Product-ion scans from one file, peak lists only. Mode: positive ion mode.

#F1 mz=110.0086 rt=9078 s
95.0717 (28), 68.9826 (100), 68.9442 (29), 68.0482 (42)

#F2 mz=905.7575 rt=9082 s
905.7541 (66), 899.1191 (1), 870.8061 (1), 605.5648 (1), 605.5419 (1), 601.5180 (1), 111.1145 (1), 47.0692 (2), 46.0658 (100)

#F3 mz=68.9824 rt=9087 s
41.0387 (100)

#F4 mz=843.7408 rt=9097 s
843.7404 (100), 796.1656 (1), 708.0920 (3), 623.9050 (2), 588.6033 (1), 587.4998 (2), 564.4225 (1), 559.4546 (2), 523.4715 (3), 415.3487 (4), 313.3270 (3), 205.1139 (3), 158.9590 (1), 95.0873 (5), 90.9760 (4)

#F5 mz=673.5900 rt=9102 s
673.5892 (100), 527.7704 (1), 451.8558 (1), 333.8829 (1), 305.2403 (9), 304.8371 (1), 226.9463 (4), 177.2304 (1), 161.1289 (1), 119.0847 (10)

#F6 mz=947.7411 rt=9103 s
947.7441 (100), 938.7596 (4), 916.3252 (1), 835.6599 (8), 765.8780 (4), 744.8397 (9), 727.7690 (9), 676.8610 (9), 608.8699 (6), 608.8033 (12), 422.8709 (2), 334.9380 (5), 226.9456 (7), 158.9590 (7), 100.1135 (4), 90.1144 (2), 90.0931 (22)

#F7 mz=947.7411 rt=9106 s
947.7464 (100), 941.3820 (6), 914.0429 (6), 914.0068 (11), 881.7318 (9), 867.6210 (3), 833.7059 (2), 822.6854 (9), 806.2242 (22), 783.8312 (8), 744.8448 (4), 731.0714 (2), 615.4455 (4), 607.7746 (5), 601.5317 (3), 498.8895 (4), 311.2148 (2), 267.9243 (9), 226.9520 (5), 200.9491 (17), 100.1133 (19), 88.1123 (18)

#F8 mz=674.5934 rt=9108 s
674.5892 (100), 606.9031 (3), 580.3904 (1), 491.9190 (1), 483.7427 (1), 404.9237 (3), 360.8727 (4), 320.2489 (6), 307.2418 (4), 306.2440 (4), 305.2407 (11), 174.9458 (2), 111.1175 (6)

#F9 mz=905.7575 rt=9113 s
905.7551 (68), 823.8032 (2), 649.5189 (1), 605.5460 (5), 579.5356 (1), 503.2098 (2), 498.8985 (1), 304.8889 (2), 227.1520 (2), 191.1788 (1), 86.0963 (1), 59.0612 (1), 47.0686 (2), 46.0659 (100), 43.0537 (2)

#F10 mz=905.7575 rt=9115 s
905.7554 (71), 871.1068 (2), 836.6627 (1), 787.1721 (1), 769.9553 (2), 635.1861 (2), 634.8622 (1), 607.5698 (2), 605.5469 (2), 599.5047 (1), 428.8289 (2), 373.0877 (1), 101.1155 (1), 83.0842 (1), 47.0637 (4), 46.0656 (100), 44.0502 (4)

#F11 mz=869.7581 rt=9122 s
869.7518 (100), 864.9703 (1), 864.7180 (2), 829.1914 (2), 802.5341 (3), 655.5925 (3), 587.4880 (2), 577.5121 (9), 540.8316 (1), 530.8261 (2), 529.8113 (1), 336.9237 (7), 288.9127 (6), 190.1183 (1), 158.9606 (6), 104.1068 (15), 64.9775 (4)

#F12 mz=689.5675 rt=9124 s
672.0606 (13), 629.8965 (6), 619.5099 (28), 552.8871 (100), 485.8403 (3), 414.8645 (44), 405.2099 (4), 369.3453 (3), 352.4342 (11), 321.2345 (17), 299.1441 (70), 275.1664 (8), 213.9630 (21), 184.0635 (17), 121.1010 (30), 75.0989 (20)

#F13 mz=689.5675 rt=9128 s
673.5492 (14), 629.7104 (54), 622.9749 (7), 621.0150 (12), 620.9100 (9), 585.7552 (14), 575.4774 (63), 569.3849 (13), 557.1276 (53), 554.1191 (58), 439.9376 (11), 417.8206 (16), 371.2067 (80), 357.1460 (9), 259.2390 (18), 228.9585 (62), 226.9463 (77), 184.0733 (22), 158.9855 (11), 158.9602 (100), 100.1131 (24), 90.9756 (37)

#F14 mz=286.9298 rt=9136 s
258.2767 (6), 258.1230 (12), 255.8693 (8), 210.9118 (29), 210.8788 (9), 196.8931 (11), 185.0124 (11), 184.8632 (9), 180.9026 (26), 180.8692 (7), 175.1408 (6), 168.8667 (19), 166.8897 (12), 165.8740 (15), 164.9106 (10), 164.8728 (100), 156.9840 (12), 133.0992 (8), 120.8848 (16), 105.0715 (5), 84.9381 (7), 43.0549 (8)

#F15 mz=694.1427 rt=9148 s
694.1391 (100), 684.8500 (2), 657.2586 (2), 620.1465 (1), 608.3842 (3), 607.3466 (3), 565.6792 (6), 547.9225 (2), 532.1306 (2), 506.0388 (3), 477.2869 (2), 476.1248 (7), 422.8679 (3), 414.9772 (4), 388.8658 (5), 370.3531 (9), 309.2670 (2), 226.9484 (11), 200.9530 (6), 101.1152 (12), 64.9759 (9), 46.0648 (8)

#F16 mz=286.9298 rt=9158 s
254.8632 (5), 213.8624 (11), 210.9138 (5), 210.8697 (8), 194.8810 (5), 182.8819 (3), 180.9035 (5), 175.1497 (4), 166.9256 (5), 166.8890 (16), 165.8724 (4), 164.8718 (100), 151.8660 (6), 149.1304 (7), 148.8784 (11), 137.1319 (3), 135.0453 (14), 120.8819 (14), 112.9688 (10), 82.0733 (5), 81.0693 (12), 64.9758 (3)

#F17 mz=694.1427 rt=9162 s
694.1421 (100), 663.4596 (13), 657.6187 (5), 624.9830 (5), 618.4547 (2), 615.0833 (2), 614.4722 (2), 600.0824 (7), 599.8458 (4), 457.8303 (4), 444.3856 (3), 438.9314 (7), 422.8777 (3), 422.8279 (7), 404.9151 (4), 371.2623 (2), 362.9248 (5), 307.2912 (8), 254.8905 (9), 228.9501 (10), 218.9183 (5), 64.9786 (8)

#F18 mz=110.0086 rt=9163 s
91.0891 (2), 91.0528 (34), 82.0618 (32), 69.9338 (33), 68.9816 (100), 65.0336 (15), 55.9336 (21)

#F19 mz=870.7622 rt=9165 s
870.7574 (100), 865.6143 (2), 864.2409 (2), 825.2622 (1), 804.4851 (1), 802.9418 (2), 666.8701 (2), 656.9626 (6), 598.7792 (4), 582.7845 (2), 548.7151 (4), 530.8847 (2), 462.8794 (2), 453.3298 (6), 394.8758 (4), 326.9035 (2), 245.9055 (3), 227.9544 (3), 125.1339 (11), 64.9774 (4)

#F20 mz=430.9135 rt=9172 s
382.2787 (8), 367.7975 (10), 337.1740 (9), 323.8079 (5), 310.7995 (9), 309.8236 (6), 226.9495 (36), 226.0596 (5), 220.1361 (10), 207.0997 (20), 167.0849 (14), 167.0673 (12), 165.0908 (34), 164.0650 (6), 158.9625 (100), 151.0732 (11), 116.0670 (7), 97.1023 (6), 90.9758 (83), 80.9463 (9), 76.0227 (5), 57.0700 (36)

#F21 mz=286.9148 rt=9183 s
226.9075 (6), 212.8517 (11), 210.9133 (15), 210.8790 (5), 194.8788 (5), 189.8708 (5), 184.8587 (6), 182.8764 (5), 181.8584 (4), 180.8684 (9), 168.8671 (4), 166.9269 (25), 164.8722 (100), 161.1297 (9), 150.8879 (11), 136.8733 (12), 130.9662 (5), 112.9664 (11), 98.9523 (7), 96.9374 (6), 95.0876 (8), 82.9587 (5)

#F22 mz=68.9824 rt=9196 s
42.0353 (100), 41.0138 (73)

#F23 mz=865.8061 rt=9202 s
865.8062 (53), 831.1593 (17), 798.7019 (5), 788.7718 (16), 788.7481 (18), 661.8155 (11), 606.5576 (8), 593.5262 (20), 592.5398 (100), 591.5305 (57), 585.8329 (12), 580.5246 (9), 579.5364 (16), 578.5173 (44), 577.5099 (11), 567.7833 (9), 566.5205 (72), 565.5200 (61), 564.4991 (19), 563.5182 (12), 222.0848 (12), 158.9637 (12)

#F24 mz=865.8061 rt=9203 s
865.7988 (41), 824.7944 (7), 662.7585 (10), 630.0328 (8), 606.5391 (9), 593.5284 (13), 592.5369 (100), 591.5303 (32), 578.5236 (98), 577.5160 (12), 566.5189 (89), 565.5178 (42), 564.5017 (13), 563.4936 (9), 550.4772 (8), 440.8688 (16), 434.8420 (13), 262.2223 (8), 215.2471 (17), 202.2113 (9), 83.0839 (13), 46.0657 (17)

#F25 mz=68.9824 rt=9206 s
42.0593 (2), 42.0341 (100), 41.0387 (45)

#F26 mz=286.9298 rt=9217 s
215.1077 (7), 211.9087 (6), 205.1385 (7), 196.9008 (13), 194.8840 (7), 182.8828 (4), 180.9020 (6), 180.8640 (7), 178.8832 (6), 168.8686 (16), 166.9227 (8), 165.8714 (7), 164.8719 (100), 151.8939 (11), 148.8780 (3), 136.8768 (10), 120.8820 (10), 94.0716 (3), 84.9364 (4), 83.0093 (9), 71.0856 (10), 51.9392 (3)

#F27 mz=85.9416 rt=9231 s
71.0737 (36), 69.0718 (100), 44.0137 (64)

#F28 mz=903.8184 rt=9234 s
903.8176 (29), 886.7751 (3), 835.5887 (2), 701.0328 (1), 608.8672 (1), 606.5537 (2), 605.6348 (1), 605.5405 (8), 604.9147 (1), 604.5359 (100), 603.5322 (51), 602.5209 (2), 508.8606 (2), 339.2933 (4), 301.0672 (5), 225.1945 (1), 135.1210 (1), 97.1003 (1), 83.0848 (3), 81.0689 (2), 57.0702 (3), 46.0656 (34)

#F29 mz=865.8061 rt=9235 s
865.8053 (44), 797.5978 (16), 797.5198 (5), 723.3665 (8), 606.5558 (6), 592.5367 (100), 591.5316 (77), 579.5219 (20), 578.5190 (91), 577.5134 (28), 567.6843 (4), 567.5186 (5), 566.7979 (4), 566.5200 (98), 565.5209 (59), 564.4990 (4), 563.4912 (4), 563.3088 (5), 457.8859 (4), 454.2943 (9), 362.9178 (3), 266.2517 (4)

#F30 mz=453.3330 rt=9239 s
408.7831 (54), 408.7532 (5), 393.8730 (3), 386.1819 (5), 385.1778 (10), 380.1992 (16), 379.7842 (12), 363.7844 (46), 320.1924 (4), 318.7910 (100), 317.7898 (9), 289.7879 (12), 288.7889 (11), 273.7855 (13), 246.8015 (4), 238.9241 (4), 213.0832 (4), 201.0844 (4), 188.0382 (4), 187.0345 (75), 155.9827 (8), 155.0098 (10)

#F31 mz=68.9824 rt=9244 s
42.2301 (22), 42.0341 (53), 41.0386 (100)

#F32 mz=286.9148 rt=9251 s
273.7550 (5), 273.0482 (5), 256.2036 (12), 242.8479 (11), 240.9743 (5), 226.8704 (9), 216.0742 (7), 213.8592 (15), 210.9138 (24), 180.8990 (16), 180.8659 (17), 179.8838 (5), 172.8604 (7), 171.8652 (10), 168.8707 (10), 166.9231 (9), 164.8721 (100), 150.8924 (9), 123.1155 (6), 114.9811 (14), 82.0733 (12), 68.9411 (6)

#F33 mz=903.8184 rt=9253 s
903.8157 (28), 886.7914 (4), 835.5987 (2), 606.5573 (2), 605.5386 (13), 605.3875 (1), 604.5359 (100), 603.5327 (44), 554.8422 (1), 426.0813 (1), 340.2924 (3), 339.2819 (1), 323.2929 (1), 293.2028 (2), 248.2390 (2), 187.0422 (2), 179.1768 (1), 121.1006 (3), 110.1045 (1), 57.0671 (1), 56.0583 (2), 46.0658 (23)

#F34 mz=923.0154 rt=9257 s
923.0123 (100), 905.7461 (1), 854.5908 (1), 824.4724 (1), 810.0134 (1), 694.7199 (1), 686.8442 (1), 650.7729 (1), 608.8986 (2), 604.7877 (1), 597.4835 (1), 582.8719 (2), 566.9571 (1), 561.8167 (1), 515.8779 (1), 498.9037 (1), 476.8347 (1), 430.9121 (3), 398.8945 (1), 356.8088 (1), 226.9425 (2)

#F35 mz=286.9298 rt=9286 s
243.1490 (2), 212.8532 (12), 210.9128 (16), 210.8778 (5), 201.8654 (3), 194.8833 (6), 184.8630 (20), 182.8856 (3), 181.9049 (10), 181.8630 (5), 180.8972 (6), 168.8664 (13), 164.8726 (100), 155.8622 (9), 150.8953 (3), 148.8788 (8), 147.0776 (4), 134.8951 (10), 112.9686 (4), 111.1149 (10), 84.9362 (3), 82.9577 (10)

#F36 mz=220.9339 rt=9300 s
205.1477 (13), 188.8272 (50), 179.0690 (20), 176.9840 (57), 176.8327 (24), 174.9692 (16), 174.8577 (18), 160.0700 (4), 156.8658 (20), 148.8759 (7), 144.9041 (7), 132.8616 (14), 130.8672 (29), 122.9722 (31), 121.0473 (21), 115.0568 (16), 100.1132 (21), 90.9757 (49), 84.9901 (5), 84.9601 (100), 59.9310 (16), 58.9595 (26)

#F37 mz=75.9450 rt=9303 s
75.9445 (40), 59.9472 (5), 59.9304 (38), 58.9318 (15), 47.0701 (39), 43.9821 (2), 43.9549 (100)

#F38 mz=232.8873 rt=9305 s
218.1292 (8), 201.8600 (8), 172.8604 (69), 170.8362 (11), 168.8670 (36), 158.8896 (97), 157.8725 (11), 156.8672 (13), 147.9214 (12), 144.8669 (9), 140.9137 (8), 128.8703 (86), 127.8653 (11), 126.9256 (11), 125.9247 (8), 121.1034 (13), 115.8939 (9), 107.0847 (9), 104.0310 (8), 86.9568 (26), 84.9598 (100), 72.9363 (12)

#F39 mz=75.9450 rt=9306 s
75.9429 (34), 59.9504 (13), 59.9278 (5), 46.9890 (6), 45.0537 (21), 43.9557 (100)

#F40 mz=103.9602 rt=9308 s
77.0791 (2), 77.0373 (66), 77.0152 (8), 75.9311 (53), 74.9333 (22), 73.9357 (17), 72.9359 (35), 71.9535 (100), 71.9293 (22), 62.0061 (14), 60.0814 (59), 58.9330 (31), 55.9341 (74), 45.0577 (51)

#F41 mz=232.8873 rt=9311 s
204.9746 (8), 184.9153 (10), 184.8618 (8), 175.1033 (8), 172.8607 (96), 158.8889 (20), 157.8712 (8), 156.8880 (17), 156.8654 (42), 154.9931 (6), 128.8717 (100), 127.8622 (11), 126.8678 (9), 114.8991 (11), 100.9318 (9), 84.9585 (27), 84.0217 (9), 79.0537 (6), 72.9362 (13), 67.9350 (12), 55.9451 (10), 55.9344 (15)

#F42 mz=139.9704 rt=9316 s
126.9429 (2), 108.9680 (2), 98.9578 (4), 98.9355 (18), 98.8945 (2), 95.9729 (7), 83.9303 (34), 82.9580 (2), 82.0632 (3), 81.9363 (2), 79.0550 (1), 70.9428 (13), 67.9343 (2), 65.9400 (2), 57.9352 (15), 55.9446 (3), 54.9477 (100), 53.9397 (4), 51.9407 (9), 50.9522 (3), 49.9451 (3), 42.0337 (4)

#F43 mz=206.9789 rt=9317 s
174.9546 (31), 165.1265 (12), 160.9083 (17), 149.9248 (11), 146.9586 (48), 146.9332 (17), 146.8664 (13), 143.8590 (26), 138.9732 (18), 128.9675 (13), 126.9519 (29), 116.8661 (16), 97.0037 (10), 95.0083 (100), 92.9932 (11), 90.9774 (60), 84.9597 (55), 76.9983 (18), 72.9374 (12), 68.9824 (29), 62.9817 (13), 60.9853 (10)

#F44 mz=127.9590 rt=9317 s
99.9697 (4), 99.9365 (4), 98.9614 (48), 96.9369 (20), 85.9409 (4), 84.9464 (11), 72.9367 (5), 71.9293 (39), 70.9411 (3), 69.9335 (4), 67.9355 (13), 59.9302 (3), 58.9431 (96), 57.9351 (100), 56.9430 (31), 55.9454 (45), 55.9345 (22), 55.0543 (3), 54.9472 (18), 53.9392 (3), 52.9483 (11), 51.9403 (21)

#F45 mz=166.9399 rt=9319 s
135.0199 (5), 134.9118 (2), 132.9053 (2), 121.0240 (2), 120.9523 (7), 116.9923 (4), 106.9721 (4), 105.0098 (25), 95.0503 (1), 91.9785 (3), 85.0609 (3), 84.9912 (1), 84.9599 (100), 82.9593 (2), 79.0525 (2), 68.0489 (2), 59.0079 (5), 58.9606 (13), 57.9354 (6), 55.9342 (7), 40.9697 (2)

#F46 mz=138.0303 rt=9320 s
124.0116 (2), 120.0511 (5), 120.0091 (2), 114.9075 (6), 109.9440 (3), 106.0040 (49), 105.9552 (2), 103.0544 (3), 97.0042 (16), 92.9822 (4), 88.0117 (2), 81.9376 (100), 77.0387 (4), 77.0005 (1), 72.9363 (2), 66.9472 (1), 65.0370 (2), 64.9780 (37), 62.9808 (3), 55.9344 (19), 51.9401 (4), 42.0334 (4)

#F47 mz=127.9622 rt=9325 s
99.9321 (4), 98.9613 (54), 97.9681 (6), 96.9596 (7), 96.9366 (9), 86.9622 (4), 85.9406 (5), 84.9454 (8), 71.9297 (46), 69.9332 (7), 67.9347 (16), 59.9302 (9), 58.9429 (84), 57.9350 (100), 56.9426 (25), 56.0499 (4), 55.9455 (71), 55.9343 (34), 54.9472 (34), 53.9397 (11), 52.9481 (5), 51.9405 (18)

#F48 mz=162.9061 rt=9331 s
145.1198 (6), 144.9354 (5), 135.0435 (12), 134.9129 (22), 134.0349 (6), 120.0796 (5), 118.9149 (12), 114.9044 (18), 106.0377 (15), 105.0119 (6), 102.9552 (13), 101.1140 (11), 93.9326 (13), 92.0266 (3), 84.9600 (7), 75.9654 (7), 75.0002 (15), 72.9364 (29), 62.0744 (5), 61.9286 (100), 60.9880 (4), 56.9413 (8)

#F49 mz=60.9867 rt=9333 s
44.0504 (26), 44.0137 (100), 43.9849 (12), 43.0289 (5), 41.6699 (1), 40.4939 (3)

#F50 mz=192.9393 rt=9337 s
192.9401 (8), 178.1356 (6), 160.9105 (8), 151.9024 (20), 143.8599 (37), 142.8596 (5), 134.9050 (10), 134.8901 (6), 131.8549 (5), 128.8708 (14), 118.9167 (8), 118.8620 (8), 102.9449 (8), 95.0853 (9), 84.9595 (100), 79.0554 (11), 72.9368 (16), 59.9301 (6), 58.9599 (6), 56.9416 (9), 55.9345 (5), 53.9392 (6)

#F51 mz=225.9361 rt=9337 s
217.8003 (27), 198.8587 (37), 180.8576 (33), 167.9555 (31), 165.9051 (20), 165.8434 (28), 162.9067 (45), 161.9065 (39), 152.8650 (37), 141.9582 (57), 135.9213 (25), 123.0084 (26), 115.9617 (85), 107.9636 (31), 97.9688 (100), 84.9567 (39), 84.9475 (51), 74.9329 (86), 71.9292 (35), 58.9438 (21), 56.9427 (22), 55.9344 (32)

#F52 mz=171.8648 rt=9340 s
154.0840 (26), 143.8586 (23), 139.9789 (21), 139.8867 (9), 127.8795 (19), 121.9649 (7), 118.0361 (7), 109.8934 (23), 99.9500 (15), 98.9617 (100), 98.9373 (48), 97.9231 (7), 95.9713 (7), 72.9374 (15), 70.0666 (20), 68.9431 (8), 65.9386 (6), 57.9343 (44), 56.9642 (25), 56.9426 (21), 55.9346 (59), 53.9400 (21)

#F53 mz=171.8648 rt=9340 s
152.0618 (8), 143.8599 (22), 140.9430 (12), 139.9806 (9), 127.8744 (8), 127.0505 (9), 126.9671 (18), 111.9328 (8), 111.9104 (7), 102.9942 (16), 99.9515 (10), 98.9615 (100), 98.9305 (7), 97.9318 (15), 70.0670 (28), 68.9428 (27), 64.9717 (11), 57.9353 (46), 55.9345 (70), 54.9455 (15), 53.9391 (8), 51.9410 (21)

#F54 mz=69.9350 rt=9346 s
69.9346 (69), 55.9347 (41), 53.9386 (22), 42.0588 (3), 42.0343 (100), 41.0379 (26)

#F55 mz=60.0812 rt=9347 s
60.0818 (8), 45.0581 (41), 44.0507 (100), 43.0190 (11), 42.0342 (8)

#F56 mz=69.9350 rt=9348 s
69.9330 (100), 68.0499 (24), 56.9348 (13), 55.9573 (5), 53.9391 (49), 41.0381 (39)

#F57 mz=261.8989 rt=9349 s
200.8750 (14), 199.8669 (42), 199.7952 (35), 186.8996 (17), 176.9834 (18), 176.8725 (75), 172.8605 (57), 171.8743 (21), 165.8410 (14), 158.8655 (24), 156.8867 (29), 155.8792 (100), 146.8599 (17), 141.9574 (16), 132.8827 (17), 130.8663 (18), 129.8765 (17), 128.8711 (33), 111.8883 (21), 111.8698 (16), 97.9685 (29), 56.9418 (25)

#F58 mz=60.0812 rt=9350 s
60.0815 (16), 45.0581 (57), 44.0502 (100), 43.0180 (5), 42.0345 (14)

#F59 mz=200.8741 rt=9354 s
172.8600 (10), 170.8637 (5), 168.8691 (6), 156.8817 (2), 154.8701 (13), 144.8652 (5), 143.9725 (3), 140.8639 (3), 139.8678 (2), 128.8717 (100), 127.8641 (2), 126.8773 (21), 116.9213 (3), 111.8901 (2), 100.9319 (3), 84.9608 (2), 84.9369 (4), 72.9376 (57), 57.9425 (3), 57.0695 (3), 56.9349 (3), 55.9343 (9)

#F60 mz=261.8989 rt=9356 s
230.8884 (26), 217.7977 (19), 215.7856 (18), 214.0301 (17), 199.8688 (54), 194.8599 (15), 176.8711 (100), 172.8629 (74), 158.8644 (27), 156.8872 (27), 155.8793 (89), 146.8591 (21), 132.8831 (52), 130.8681 (83), 129.8785 (32), 128.8716 (56), 127.8835 (58), 127.8632 (15), 118.9569 (17), 97.9693 (20), 84.9599 (27), 83.0832 (15)

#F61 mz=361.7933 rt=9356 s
333.1993 (8), 316.7967 (100), 316.7102 (6), 299.7159 (6), 287.7962 (6), 273.7958 (5), 273.7747 (11), 272.8058 (37), 271.7953 (41), 269.7481 (7), 265.0843 (6), 244.8053 (6), 244.7855 (7), 228.8088 (5), 227.8093 (23), 223.0377 (7), 219.0708 (7), 218.8640 (8), 183.9678 (10), 152.1054 (5), 101.9382 (6), 84.9612 (8)

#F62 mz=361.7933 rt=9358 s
317.7968 (29), 316.7957 (100), 316.7542 (9), 304.2961 (11), 301.7189 (17), 301.2613 (9), 297.7617 (13), 289.8101 (19), 288.8567 (9), 287.2548 (13), 273.8070 (14), 272.8050 (91), 271.7968 (70), 244.8092 (23), 227.8068 (52), 218.0075 (10), 201.8622 (11), 200.8197 (9), 157.8762 (13), 84.9601 (28), 59.9294 (12), 53.9389 (9)

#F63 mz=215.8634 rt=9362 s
171.8698 (10), 170.0974 (19), 156.8895 (13), 155.8530 (10), 143.8602 (20), 142.8697 (17), 139.8671 (13), 130.9767 (24), 127.8849 (76), 127.8650 (45), 125.8910 (13), 125.8690 (71), 113.9672 (20), 110.9526 (22), 109.8736 (100), 97.9658 (12), 97.9229 (11), 87.9432 (9), 84.9284 (13), 84.0432 (10), 55.9351 (20), 53.9400 (58)

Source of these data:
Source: Homo sapiens
Instrument: 6545 Q-TOF LC/MS
Project: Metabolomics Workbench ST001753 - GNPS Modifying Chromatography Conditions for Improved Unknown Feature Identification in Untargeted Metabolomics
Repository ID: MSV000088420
